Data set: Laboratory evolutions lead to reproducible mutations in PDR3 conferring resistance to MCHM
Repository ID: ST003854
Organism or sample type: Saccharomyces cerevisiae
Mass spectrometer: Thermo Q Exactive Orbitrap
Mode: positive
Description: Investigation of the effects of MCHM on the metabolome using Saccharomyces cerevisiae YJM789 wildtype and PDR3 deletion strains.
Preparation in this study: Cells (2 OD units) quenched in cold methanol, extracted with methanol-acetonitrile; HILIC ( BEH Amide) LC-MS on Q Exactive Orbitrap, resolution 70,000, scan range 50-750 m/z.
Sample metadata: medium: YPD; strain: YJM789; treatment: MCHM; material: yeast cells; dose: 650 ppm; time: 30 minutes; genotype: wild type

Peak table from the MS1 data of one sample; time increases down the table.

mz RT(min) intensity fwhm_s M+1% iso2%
199.108 1.27 1.1e5 6 - -
274.103 1.28 1.5e6 3 - -
56.050 1.28 6.4e5 21 - -
302.099 1.28 6.4e5 3 - -
121.061 1.28 5.3e5 7 - -
255.170 1.28 3.3e5 10 - -
140.082 1.28 1.3e5 10 - -
86.061 1.28 1.2e5 25 - -
185.165 1.28 1.1e5 6 - -
156.139 1.28 7.9e4 6 - -
100.113 1.29 1.9e6 11 7 -
126.055 1.29 8.9e5 9 - -
83.059 1.29 7.4e5 13 - -
149.071 1.29 4.1e5 9 - -
169.170 1.29 1.7e5 20 - -
286.176 1.29 1.6e5 3 - -
307.123 1.29 1.4e5 5 - -
176.140 1.29 1.3e5 4 - -
113.091 1.29 1.3e5 6 - -
141.959 1.29 1.3e5 7 - -
123.092 1.29 1.0e5 4 - -
102.056 1.29 9.2e4 7 - -
176.071 1.29 7.9e4 8 - -
171.186 1.31 1.7e6 10 13 -
145.076 1.31 4.4e5 4 - -
262.038 1.31 3.8e5 4 - -
229.093 1.31 3.7e5 3 - -
492.207 1.31 3.6e5 3 - -
124.040 1.31 9.8e4 6 - -
371.156 1.32 1.6e6 4 - -
219.207 1.32 1.1e6 5 - -
235.202 1.32 2.6e5 7 - -
191.176 1.32 1.9e5 6 - -
131.095 1.32 1.8e5 10 - -
139.123 1.32 1.8e5 17 - -
74.061 1.33 2.0e6 25 - -
118.068 1.33 7.9e5 7 - -
118.078 1.33 5.1e5 10 - -
393.139 1.33 3.2e5 3 - -
360.290 1.33 2.0e5 6 - -
248.174 1.33 1.9e5 8 - -
401.266 1.33 1.9e5 8 - -
124.087 1.33 1.8e5 13 - -
365.157 1.33 1.5e5 18 - -
108.081 1.33 1.5e5 16 - -
277.105 1.33 1.5e5 13 - -
173.092 1.33 1.3e5 6 - -
385.183 1.35 9.3e5 3 - -
109.023 1.35 4.4e5 11 - -
194.118 1.35 4.2e5 17 - -
504.213 1.35 4.2e5 3 - -
395.202 1.35 3.7e5 4 - -
160.524 1.35 3.1e5 11 - -
226.082 1.35 2.2e5 5 - -
172.032 1.35 1.6e5 3 - -
199.015 1.35 1.5e5 10 - -
179.539 1.35 1.3e5 6 - -
59.074 1.36 2.0e6 7 - -
263.139 1.36 2.0e6 3 - -
307.033 1.36 1.2e6 4 - -
302.171 1.36 8.8e5 3 - -
113.518 1.36 7.8e5 14 - -
243.109 1.36 6.1e5 3 - -
110.522 1.36 5.7e5 6 - -
154.990 1.36 4.8e5 11 - -
160.026 1.36 4.7e5 6 - -
130.534 1.36 4.6e5 21 - -
180.539 1.36 4.5e5 6 - -
114.517 1.36 3.1e5 15 - -
221.035 1.36 2.8e5 5 - -
134.045 1.36 2.6e5 9 - -
391.284 1.36 2.5e5 16 - -
272.161 1.36 2.4e5 6 - -
172.957 1.36 2.3e5 8 - -
170.533 1.36 2.2e5 3 - -
213.983 1.36 1.9e5 22 - -
437.193 1.36 1.8e5 7 - -
142.939 1.36 1.1e5 4 - -
73.089 1.36 1.0e5 4 - -
279.170 1.37 1.5e6 2 - -
177.135 1.37 1.1e6 7 - -
244.177 1.37 7.0e5 6 - -
181.095 1.37 6.4e5 6 - -
289.140 1.37 6.3e5 3 - -
381.187 1.37 5.1e5 3 - -
127.098 1.37 4.6e5 14 - -
159.025 1.37 4.1e5 6 - -
141.066 1.37 3.8e5 6 - -
245.161 1.37 2.7e5 9 - -
156.991 1.37 1.5e5 20 - -
141.139 1.37 1.3e5 15 - -
414.046 1.37 1.3e5 6 - -
319.060 1.39 1.8e6 3 - -
229.166 1.39 9.0e5 8 - -
332.218 1.39 6.7e5 3 - -
89.507 1.39 6.6e5 7 - -
236.163 1.39 5.6e5 3 - -
329.182 1.39 4.9e5 5 - -
258.145 1.39 2.9e5 2 - -
220.141 1.39 1.2e5 7 - -
299.160 1.40 5.8e5 3 - -
274.140 1.40 5.2e5 5 - -
212.103 1.40 3.4e5 5 - -
156.054 1.40 3.2e5 4 - -
279.192 1.40 2.6e5 8 - -
221.186 1.40 2.4e5 7 - -
275.258 1.40 1.9e5 14 - -
55.054 1.40 1.5e5 9 - -
306.081 1.41 1.6e6 4 - -
158.060 1.41 5.6e5 12 - -
190.108 1.41 5.2e5 3 - -
660.297 1.41 4.6e5 2 - -
318.181 1.41 4.6e5 3 - -
155.082 1.41 3.7e5 16 - -
267.145 1.41 3.1e5 6 - -
342.239 1.41 3.1e5 4 - -
743.190 1.41 2.2e5 3 - -
149.024 1.41 1.4e5 22 - -
322.055 1.43 1.5e6 4 - -
145.050 1.43 1.3e6 2 - -
204.087 1.43 1.2e6 2 - -
325.113 1.43 9.1e5 2 - -
203.053 1.43 7.7e5 3 - -
163.060 1.43 5.8e5 6 - -
198.097 1.43 5.6e5 3 - -
127.039 1.43 5.5e5 2 - -
219.077 1.43 5.0e5 4 - -
125.082 1.43 4.7e5 8 - -
75.032 1.43 3.5e5 3 - -
132.080 1.44 1.9e6 5 - -
160.037 1.44 1.6e6 3 - -
157.076 1.44 9.2e5 3 - -
175.087 1.44 8.0e5 6 - -
107.050 1.45 1.7e6 3 - -
77.039 1.45 1.4e6 2 - -
57.022 1.45 1.2e6 3 - -
176.011 1.45 1.2e6 3 - -
91.055 1.45 1.1e6 3 - -
75.032 1.45 9.5e5 3 - -
69.071 1.45 8.7e5 2 - -
121.078 1.45 7.1e5 3 - -
73.029 1.45 6.0e5 3 - -
87.094 1.45 5.6e5 6 - -
93.071 1.45 5.4e5 3 - -
743.162 1.45 5.2e5 8 - -
79.055 1.45 5.0e5 3 - -
74.024 1.45 4.2e5 8 - -
55.019 1.45 3.8e5 5 - -
304.166 1.45 3.2e5 3 - -
126.022 1.47 1.3e6 2 - -
328.223 1.47 1.1e6 4 - -
210.051 1.47 9.3e5 2 - -
234.149 1.47 5.7e5 4 - -
249.127 1.47 5.3e5 3 - -
69.034 1.47 2.4e5 7 - -
190.013 1.48 9.8e5 4 - -
200.165 1.48 4.3e5 4 - -
398.266 1.48 3.4e5 5 - -
146.060 1.50 1.5e6 3 - -
130.065 1.50 8.0e5 6 - -
192.040 1.50 4.4e5 4 - -
237.124 1.51 1.3e6 3 - -
351.177 1.51 9.2e5 4 - -
364.342 1.51 6.4e5 2 - -
312.230 1.51 4.0e5 3 - -
91.006 1.51 2.6e5 5 - -
217.105 1.51 2.2e5 5 - -
196.049 1.52 1.3e6 3 - -
143.082 1.52 1.2e6 3 - -
151.058 1.52 1.2e6 2 - -
166.054 1.52 1.1e6 8 - -
209.996 1.52 1.0e6 3 - -
279.134 1.52 9.0e5 4 - -
102.056 1.52 7.2e5 3 - -
159.077 1.52 4.2e5 4 - -
183.113 1.52 2.0e5 6 - -
131.118 1.52 2.0e5 3 - -
191.983 1.54 1.5e6 3 - -
55.055 1.54 1.4e6 3 - -
176.009 1.54 1.4e6 3 - -
157.097 1.54 1.3e6 3 - -
423.200 1.54 1.1e6 3 - -
530.298 1.54 1.1e6 3 - -
96.081 1.54 6.7e5 4 - -
302.150 1.54 6.1e5 3 - -
326.148 1.54 4.0e5 3 - -
217.119 1.54 3.4e5 4 - -
258.900 1.54 2.3e5 7 - -
196.869 1.54 1.8e5 3 - -
489.318 1.54 1.7e5 9 - -
71.061 1.54 1.5e5 11 - -
313.366 1.54 1.4e5 14 - -
225.970 1.55 1.7e6 4 - -
178.024 1.55 1.6e6 3 16 -
132.113 1.55 1.4e6 3 - -
281.150 1.55 1.3e6 3 - -
237.087 1.55 7.9e5 3 - -
241.998 1.55 6.1e5 7 - -
148.043 1.55 5.5e5 3 - -
245.161 1.55 5.4e5 3 - -
